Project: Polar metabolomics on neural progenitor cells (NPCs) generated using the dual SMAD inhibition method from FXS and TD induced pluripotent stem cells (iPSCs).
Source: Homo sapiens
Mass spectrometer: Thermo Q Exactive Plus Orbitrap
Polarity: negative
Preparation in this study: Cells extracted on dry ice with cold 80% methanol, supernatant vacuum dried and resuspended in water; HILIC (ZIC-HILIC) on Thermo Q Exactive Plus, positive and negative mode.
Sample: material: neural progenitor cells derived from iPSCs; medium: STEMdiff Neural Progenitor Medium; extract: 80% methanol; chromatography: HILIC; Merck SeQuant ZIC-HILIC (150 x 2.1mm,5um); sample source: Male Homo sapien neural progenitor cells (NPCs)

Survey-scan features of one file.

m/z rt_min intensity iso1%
140.964 6.50 1.3e5 -
122.966 6.53 2.0e5 -
182.963 6.55 1.6e5 -
192.088 6.57 1.7e5 -
154.086 6.57 1.4e5 -
194.939 6.57 1.3e5 -
251.101 6.60 3.1e5 -
130.050 6.60 1.5e5 -
134.972 6.60 1.4e5 -
164.071 6.60 1.3e5 -
260.013 6.62 1.4e5 -
172.046 6.64 2.3e5 -
154.047 6.64 1.5e5 -
317.099 6.65 2.0e5 13
220.083 6.67 2.5e5 -
106.043 6.67 2.3e5 -
103.998 6.67 2.1e5 -
216.052 6.67 2.0e5 -
186.066 6.67 1.6e5 -
175.025 6.67 1.6e5 -
107.049 6.69 3.4e5 -
115.002 6.69 1.5e5 -
142.050 6.69 1.4e5 -
317.112 6.70 1.8e5 -
265.148 6.72 3.3e5 -
105.018 6.72 2.2e5 -
339.200 6.72 1.3e5 18
151.060 6.74 7.6e5 -
254.015 6.74 6.3e5 -
242.041 6.74 4.6e5 -
140.985 6.74 2.2e5 -
79.029 6.74 2.0e5 -
132.029 6.74 2.0e5 -
85.039 6.74 1.5e5 -
124.058 6.74 1.4e5 -
405.105 6.74 3.3e5 19
391.155 6.74 2.0e5 23
372.094 6.74 1.7e5 -
76.969 6.76 1.2e6 -
222.044 6.76 2.2e5 -
72.008 6.76 2.0e5 -
163.039 6.76 1.4e5 -
354.032 6.77 6.4e5 15
399.097 6.77 1.3e5 21
354.083 6.79 2.1e5 32
218.022 6.79 1.7e5 -
203.051 6.79 1.5e5 -
173.957 6.83 2.1e5 -
308.013 6.83 1.9e5 10
106.036 6.86 2.4e5 -
215.068 6.86 2.1e5 -
106.043 6.86 1.4e5 -
118.003 6.88 2.9e5 -
156.041 6.88 1.8e5 -
236.005 6.88 1.4e5 -
123.038 6.88 1.3e5 -
170.996 6.90 8.4e5 -
94.003 6.90 6.9e5 -
171.102 6.90 1.8e5 -
195.052 6.90 1.3e5 -
90.970 6.93 2.2e5 -
154.946 6.95 4.4e5 -
122.966 6.95 1.9e5 -
100.998 6.95 1.6e5 -
111.007 6.98 5.4e5 -
117.020 7.00 6.7e5 -
155.035 7.00 5.2e5 -
255.100 7.00 4.2e5 -
182.046 7.00 3.5e5 -
172.051 7.00 3.5e5 -
96.976 7.00 3.1e5 -
147.055 7.00 2.9e5 -
251.105 7.00 2.8e5 -
220.084 7.00 2.6e5 -
144.019 7.00 2.5e5 -
119.035 7.00 2.4e5 -
174.041 7.00 2.2e5 -
164.057 7.00 2.1e5 -
221.068 7.00 2.0e5 -
197.057 7.00 1.9e5 -
149.071 7.00 1.9e5 -
186.066 7.00 1.9e5 -
194.056 7.00 1.9e5 -
214.109 7.00 1.8e5 -
131.060 7.00 1.8e5 -
181.051 7.00 1.8e5 -
239.069 7.00 1.7e5 -
199.098 7.00 1.7e5 -
122.054 7.00 1.6e5 -
139.061 7.00 1.6e5 -
204.052 7.00 1.6e5 -
192.088 7.00 1.6e5 -
163.050 7.00 1.5e5 -
139.014 7.00 1.5e5 -
148.014 7.00 1.4e5 -
85.039 7.00 1.4e5 -
124.059 7.00 1.4e5 -
179.093 7.00 1.4e5 -
122.024 7.02 2.1e5 -
121.003 7.02 1.7e5 -
